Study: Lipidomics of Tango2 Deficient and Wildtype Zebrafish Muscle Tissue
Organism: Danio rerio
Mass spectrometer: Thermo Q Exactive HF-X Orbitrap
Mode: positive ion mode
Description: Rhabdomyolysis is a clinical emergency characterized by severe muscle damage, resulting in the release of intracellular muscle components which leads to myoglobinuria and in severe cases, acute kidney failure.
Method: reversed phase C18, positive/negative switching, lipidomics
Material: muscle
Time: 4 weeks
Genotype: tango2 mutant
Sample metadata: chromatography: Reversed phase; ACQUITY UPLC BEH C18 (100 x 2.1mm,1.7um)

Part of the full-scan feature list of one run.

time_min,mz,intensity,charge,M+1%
5.58,324.2073,6.4e6,1,20
5.58,848.5813,6.0e6,1,53
5.58,884.5816,2.3e6,1,54
5.60,1262.5282,4.5e6,1,78
5.60,902.5906,2.2e6,1,53
5.63,700.5577,2.5e6,1,41
5.70,813.5765,2.3e6,2,88
5.70,656.5315,2.2e6,1,38
5.75,791.5614,3.0e6,2,84
5.77,769.5481,3.6e6,2,91
5.80,612.5051,2.3e6,1,35
5.82,747.5350,4.4e6,2,79
5.82,665.3973,2.6e6,1,49
5.84,846.5645,1.9e6,1,51
5.87,725.5216,5.2e6,2,87
5.87,972.5952,2.9e6,1,57
5.87,870.5566,2.1e6,1,48
5.89,997.3939,1.9e6,1,66
5.92,992.4383,2.6e7,1,70
5.94,703.5085,5.6e6,2,70
5.96,703.6288,2.6e6,1,40
5.96,439.3189,2.5e6,1,28
5.96,399.3261,2.1e6,1,22
5.96,810.5654,2.0e6,-,-
5.96,856.5502,1.8e6,1,68
5.99,872.5814,1.3e7,1,56
5.99,874.5958,9.6e6,1,54
5.99,681.4953,5.6e6,2,73
5.99,1344.9579,2.7e6,1,80
6.01,468.4417,4.0e7,1,33
6.01,368.3527,4.0e6,1,24
6.01,311.2947,2.3e6,-,-
6.01,316.3189,2.2e6,1,29
6.03,659.4823,5.5e6,2,72
6.03,836.5818,3.9e6,1,51
6.03,1300.9313,2.5e6,1,80
6.03,822.5653,2.0e6,1,51
6.06,665.5984,1.1e7,-,-
6.06,854.5926,3.4e6,1,53
6.06,932.6016,3.3e6,1,64
6.06,423.3450,2.4e6,1,25
6.06,693.4559,2.2e6,1,42
6.08,701.6195,9.8e6,1,51
6.08,310.3106,9.3e6,1,21
6.08,637.4691,5.4e6,2,71
6.08,884.5812,4.2e6,1,58
6.08,1256.9052,3.6e6,1,77
6.13,723.5883,4.5e6,1,47
6.15,351.2896,7.8e6,1,23
6.15,552.4030,5.2e6,1,35
6.15,615.4559,4.3e6,2,71
6.15,1212.8790,3.8e6,1,64
6.17,666.6014,5.4e6,-,-
6.17,645.6296,4.0e6,-,-
6.17,413.2665,2.9e6,1,25
6.20,1168.8525,4.6e6,1,65
6.20,593.4427,3.8e6,2,63
6.25,571.4296,2.8e6,2,69
6.25,663.6403,1.9e6,-,-
6.27,722.3483,4.6e7,1,52
6.27,727.3036,9.2e6,1,50
6.27,743.2777,6.9e6,1,49
6.27,1124.8257,5.7e6,1,61
6.27,711.3298,2.7e6,1,43
6.27,329.1905,2.5e6,1,28
6.27,627.2749,2.5e6,1,39
6.27,1040.6419,2.4e6,1,68
6.27,778.3745,2.0e6,1,50
6.32,336.3262,1.6e7,1,23
6.32,655.5667,8.2e6,1,45
6.32,319.2997,8.2e6,1,25
6.32,637.5562,5.8e6,1,50
6.32,1080.7995,5.2e6,1,62
6.32,342.3345,4.5e6,1,23
6.32,788.5762,2.0e6,1,46
6.34,850.5964,1.6e7,1,52
6.39,663.5717,9.6e6,1,48
6.39,1036.7734,6.5e6,1,59
6.39,814.5905,4.0e6,1,46
6.39,365.3242,3.9e6,1,26
6.39,734.6300,3.8e6,1,53
6.41,681.5822,1.4e7,1,45
6.41,681.6505,5.9e6,1,51
6.41,824.5810,2.9e6,-,-
6.41,739.5845,2.9e6,1,43
6.43,992.7452,7.5e6,1,53
6.43,646.6329,1.9e6,-,-
6.46,568.4289,1.7e7,1,52
6.46,551.4208,3.4e6,1,39
6.46,476.3653,2.6e6,1,38
6.48,992.4380,2.7e6,1,63
6.48,449.8021,2.2e6,2,59
6.53,549.4098,3.3e7,1,48
6.53,948.7203,6.7e6,1,56
6.53,836.5810,2.9e6,1,43
6.53,457.3458,2.2e6,1,43
6.53,884.6040,1.8e6,1,55
6.55,1151.7840,1.9e6,1,73
6.57,363.2684,4.7e7,1,27
6.57,547.3939,2.5e7,1,44
6.57,564.3966,2.4e7,-,-
6.57,203.1433,1.7e7,1,16
6.57,473.3416,1.5e7,1,41
6.57,587.3863,1.2e7,1,42
6.57,459.3260,7.1e6,1,35
6.57,485.3417,7.1e6,1,40
6.57,361.2527,6.1e6,1,29
6.57,413.2841,5.7e6,1,32
6.57,349.2528,5.6e6,1,30
6.57,283.2058,5.6e6,1,24
6.57,427.2999,4.9e6,1,36
6.57,269.1901,4.9e6,1,17
6.57,211.1483,4.5e6,1,14
6.57,215.1432,4.3e6,1,16
6.57,571.4122,4.3e6,1,47
6.57,335.2370,4.0e6,1,26
6.57,295.2057,3.3e6,1,18
6.57,347.2370,2.9e6,1,27
6.57,209.1327,2.9e6,1,26
6.57,217.1588,2.7e6,-,-
6.57,271.2057,2.5e6,-,-
6.57,265.1952,2.3e6,-,-
6.57,281.1901,2.3e6,-,-
6.57,345.2578,2.2e6,1,36
6.57,221.1326,2.2e6,-,-
6.57,472.3334,2.1e6,-,-
6.57,257.1900,2.1e6,-,-
6.57,419.2948,2.0e6,1,26
6.57,373.2528,1.9e6,-,-
6.60,904.6937,5.9e6,1,59
6.60,901.6141,3.2e6,1,34
6.60,1516.6224,2.9e6,1,97
6.60,876.6092,2.3e6,1,41
6.62,1039.3674,3.6e6,1,68
6.62,1017.3851,1.9e6,1,73
6.64,1076.4387,1.9e6,1,59
6.67,340.3211,1.2e7,1,22
6.67,860.6678,5.3e6,1,48
6.67,283.2632,4.2e6,1,24
6.67,748.4919,3.1e6,1,44
6.74,816.6412,5.2e6,1,45
6.78,812.5808,2.6e6,1,52
6.78,838.5969,2.6e6,1,61
6.78,830.5917,2.0e6,1,51
6.81,774.5076,1.9e7,1,47
6.83,772.6152,3.4e6,1,49
6.86,551.3918,2.5e6,1,39
6.88,856.6061,2.3e6,1,64
6.90,511.3998,2.5e6,1,26
6.93,728.5889,3.5e6,1,41
6.98,1246.5329,6.3e6,1,89
7.02,684.5631,2.6e6,1,37
7.02,838.5592,2.5e6,1,56
7.07,826.5965,1.3e7,1,47
7.07,327.2532,1.1e7,1,20
7.07,750.5076,8.6e6,1,48
7.07,488.3950,4.1e6,1,30
7.07,441.2979,3.4e6,-,-
7.07,1030.7049,1.8e6,1,59
7.10,493.3504,4.6e6,1,28
7.12,640.5363,2.0e6,1,37
7.14,852.6121,1.9e7,1,52
7.21,822.5060,1.9e6,1,50
7.26,812.5804,2.8e6,1,63
7.26,412.3060,1.8e6,2,66
7.28,830.6000,2.3e6,1,59
7.28,700.4910,2.1e6,1,42
7.31,823.6047,2.3e7,1,52
7.31,886.6176,2.9e6,1,50
7.31,784.5487,2.8e6,1,49
7.31,889.4985,2.7e6,-,-
7.33,385.2738,1.9e7,1,27
7.33,683.5975,9.4e6,1,52
7.33,884.5440,6.9e6,1,47
7.33,867.5171,5.6e6,1,58
7.33,838.5967,3.1e6,1,50
7.33,816.6046,3.1e6,1,56
7.33,736.6461,2.5e6,1,63
7.33,419.3158,2.3e6,-,-
7.33,716.5300,2.2e6,1,45
7.35,788.5223,4.6e6,1,60
7.35,218.8877,2.5e6,-,-
7.35,721.4873,2.0e6,-,-
7.38,810.5644,5.3e6,1,53
7.38,1019.0194,2.7e6,1,61
7.38,723.6016,2.5e6,1,56
7.40,240.2322,1.3e7,1,15
7.40,254.2478,1.2e7,1,17
7.40,564.3965,1.1e7,-,-
7.40,798.5044,7.1e6,1,55
7.40,212.2010,5.9e6,-,-
7.40,265.2527,2.2e6,-,-
7.40,237.2213,2.0e6,-,-
7.40,473.3410,2.0e6,1,36
7.40,435.4024,1.9e6,-,-
7.42,681.6840,4.7e7,1,47
7.42,360.3236,4.5e7,1,22
7.42,303.3046,4.3e7,1,24
7.42,343.3489,3.5e7,-,-
7.42,282.2792,1.6e7,1,21
7.42,268.2635,1.4e7,1,20
7.42,296.2947,1.2e7,1,20
7.42,312.3261,8.7e6,1,29
7.42,226.2166,7.5e6,1,20
7.42,296.3313,4.7e6,1,19
7.42,782.5312,4.3e6,1,39
7.42,680.6840,4.0e6,-,-
7.42,1552.0370,4.0e6,1,105
7.42,385.3768,4.0e6,1,34
7.42,320.3316,3.6e6,-,-
7.42,708.4965,2.8e6,1,51
7.42,547.3939,2.7e6,1,48
7.42,218.8798,2.2e6,-,-
7.42,697.6589,2.1e6,-,-
7.42,637.3056,2.0e6,1,35
7.42,247.2420,1.9e6,-,-
7.42,279.2684,1.8e6,-,-
7.44,587.3863,6.7e6,1,46
7.44,363.2680,5.0e6,1,28
7.44,203.1432,2.5e6,-,-
7.44,1246.5341,2.3e6,1,81
7.44,645.4890,2.2e6,-,-
7.44,606.4492,2.2e6,-,-
7.44,1296.7504,1.9e6,1,102
7.47,595.4722,3.6e6,1,40
7.47,571.4122,3.1e6,1,45
7.47,758.4761,2.6e6,1,51
7.47,1608.8141,2.4e6,1,106
7.47,580.4345,2.3e6,-,-
7.49,625.4099,5.8e6,1,46
7.49,642.4369,2.0e6,-,-
7.51,1288.5073,4.7e7,1,87
7.51,751.6202,4.8e6,1,50
7.51,981.3986,3.3e6,1,68
7.53,764.5230,1.7e7,1,50
7.53,997.3730,3.2e6,1,70
7.56,568.4283,3.7e6,1,41
7.58,549.4100,2.2e6,1,48
7.58,784.5283,1.8e6,1,54
7.60,812.5207,4.1e6,1,54
7.60,623.3866,4.0e6,1,37
7.60,832.5472,2.1e6,1,59
7.63,848.5209,5.4e6,1,53
7.70,547.5203,1.1e7,1,41
7.70,838.5412,2.0e6,1,51
7.72,553.8954,3.7e6,2,61
7.72,554.4420,2.2e6,1,31
7.72,571.5393,1.9e6,1,33
7.72,651.3816,1.9e6,1,44
7.72,587.5137,1.8e6,1,39
7.74,1106.7817,3.4e6,1,58
7.74,530.3761,2.6e6,-,-
7.74,368.2349,2.2e6,1,31
7.77,814.5380,1.4e7,1,53
7.77,738.5065,4.2e6,1,46
7.77,807.5388,3.8e6,-,-
7.77,1500.6260,3.3e6,1,108
7.77,892.5836,3.2e6,1,57
7.79,826.5945,8.9e6,1,55
7.79,751.6213,3.8e6,1,66
7.79,876.5585,2.0e6,-,-
7.81,824.5201,4.5e7,1,50
7.81,808.5465,1.7e7,1,49
7.81,840.4943,9.9e6,1,45
7.81,1604.0702,8.7e6,1,98
7.81,765.4468,3.5e6,1,41
7.84,426.8095,1.8e6,-,-
7.86,784.4915,1.5e7,1,56
7.86,643.4723,7.2e6,1,45
7.86,621.4879,4.3e6,1,43
7.88,726.5069,2.2e7,1,49
7.88,714.5069,4.1e6,1,48
7.88,824.5775,3.0e6,1,33
7.88,854.6189,2.8e6,-,-
7.88,880.5864,2.2e6,-,-
7.90,844.5490,3.5e6,1,39
7.95,1580.0692,8.4e6,1,88
7.95,1574.4305,5.3e6,-,-
7.95,775.5096,2.4e6,-,-
7.95,500.3138,2.3e6,-,-
7.95,385.2736,2.3e6,-,-
7.95,869.5291,2.1e6,-,-
7.97,784.5462,3.6e7,1,48
7.97,816.4952,2.4e7,1,58
7.97,741.4479,8.0e6,1,50
7.97,868.5845,7.7e6,1,68
7.97,1530.0555,4.7e6,1,102
7.97,218.8840,4.6e6,-,-
7.97,1562.0826,3.3e6,1,103
7.97,789.5246,2.9e6,-,-
7.97,1636.0896,2.7e6,1,103
7.97,1578.0525,2.7e6,1,90
7.97,518.3243,2.3e6,-,-
7.97,987.4552,2.0e6,1,95
7.97,725.4710,1.9e6,-,-
7.97,757.4201,1.8e6,-,-
8.00,874.5361,4.4e7,1,57
8.00,1630.0863,3.7e7,1,113
8.00,858.5630,1.6e7,1,52
8.00,890.5088,9.9e6,1,60
8.00,1704.1016,6.3e6,1,102
8.00,815.4638,2.8e6,-,-
8.00,755.5322,2.5e6,-,-
8.00,387.2893,2.3e6,-,-
8.02,687.4149,3.0e6,-,-
8.02,1538.0237,2.9e6,1,124
8.02,1680.1014,2.2e6,1,107
8.02,609.3698,2.1e6,-,-
8.04,665.4327,1.6e7,1,48
8.04,820.5472,7.5e6,1,57
8.04,649.4296,3.8e6,-,-
8.04,591.3608,3.5e6,-,-
8.06,760.4917,4.3e7,1,46
8.06,619.4725,2.6e7,1,49
8.06,625.3648,9.0e6,1,43
8.06,703.4113,5.2e6,1,49
8.06,719.3840,4.3e6,1,41
8.06,782.4731,4.1e6,1,50
8.06,698.4528,3.8e6,1,41
8.06,569.3019,3.1e6,-,-
8.06,739.4803,2.8e6,-,-
8.06,741.4869,2.2e6,-,-
8.06,774.5647,2.1e6,1,52
8.06,287.1366,1.8e6,-,-
8.11,832.5485,4.7e7,1,54
8.11,702.5077,7.4e6,1,43
8.11,639.5825,4.4e6,-,-
8.13,368.3525,8.2e6,1,30
8.13,311.2944,3.5e6,-,-
8.13,657.5933,2.9e6,1,47
8.13,340.3577,2.3e6,-,-
8.15,844.5862,1.1e7,1,50
8.15,1647.4497,4.7e6,-,-
8.15,665.3969,2.2e6,-,-
8.18,1606.0853,2.0e7,1,102
8.18,1424.3927,5.7e6,-,-
8.18,1797.4867,4.5e6,-,-
8.18,1870.5064,2.8e6,1,105
8.18,798.5085,2.1e6,-,-
8.20,834.5608,3.5e7,1,51
8.20,866.5105,2.8e7,1,58
8.20,649.4012,2.1e7,1,39
8.20,593.3407,4.6e6,1,48
8.20,1662.1102,3.1e6,1,94
8.20,1588.0405,3.0e6,1,104
8.20,1568.0709,2.4e6,1,61
8.20,537.2771,2.3e6,-,-
8.20,677.4314,2.3e6,-,-
8.20,1584.0931,2.0e6,-,-
8.20,908.2580,1.9e6,-,-
8.22,1656.1018,4.9e7,1,94
8.22,695.4440,2.5e7,1,50
8.22,1542.6014,2.4e7,1,104
8.22,1632.1015,1.7e7,1,85
8.22,1638.0507,1.0e7,1,102
8.22,840.5518,9.1e6,1,56
8.22,791.4596,8.5e6,1,43
8.22,902.4966,3.3e6,1,64
8.22,1037.4689,2.8e6,1,64
8.22,1594.0858,2.7e6,1,99
8.22,592.3648,1.9e6,-,-
8.22,1781.9686,1.8e6,-,-
8.22,1645.0726,1.8e6,-,-
8.22,758.4744,1.8e6,-,-
8.24,880.5138,3.4e7,1,52
8.24,826.5364,2.2e7,1,50
8.24,736.4907,1.8e7,1,45
8.24,595.4729,1.3e7,1,37
8.24,832.4900,9.7e6,1,53
8.24,842.5100,5.4e6,1,55
8.24,1580.0688,4.6e6,1,105
8.24,1620.0012,4.0e6,1,107
8.24,1614.0547,2.9e6,1,78
8.24,733.4014,2.0e6,-,-
8.24,512.4680,1.8e6,-,-
8.27,736.5279,2.0e7,1,46
8.27,812.5802,7.0e6,1,52
8.27,218.8801,6.1e6,-,-
8.27,978.7588,4.2e6,1,67
8.27,774.5434,3.6e6,1,43
8.27,712.4702,2.5e6,-,-
8.27,1691.0131,2.4e6,-,-
8.29,1230.5371,3.1e7,1,82
8.29,726.5062,1.6e7,1,46
8.29,774.5041,4.8e6,1,44
8.29,1796.4875,4.7e6,-,-
8.29,639.3809,3.3e6,-,-
8.29,671.5599,3.1e6,-,-
8.29,710.5131,2.8e6,1,64
8.31,630.4767,4.9e6,1,42
8.31,838.5605,3.2e6,-,-
8.31,769.5540,3.1e6,-,-
8.31,600.4633,3.0e6,1,40
8.31,683.6076,3.0e6,-,-
8.31,1800.4852,2.1e6,-,-
8.31,445.3675,2.0e6,-,-
8.31,1251.4662,2.0e6,1,116
8.31,1652.4457,2.0e6,-,-
8.31,612.4659,1.9e6,-,-
8.31,1430.3910,1.9e6,-,-
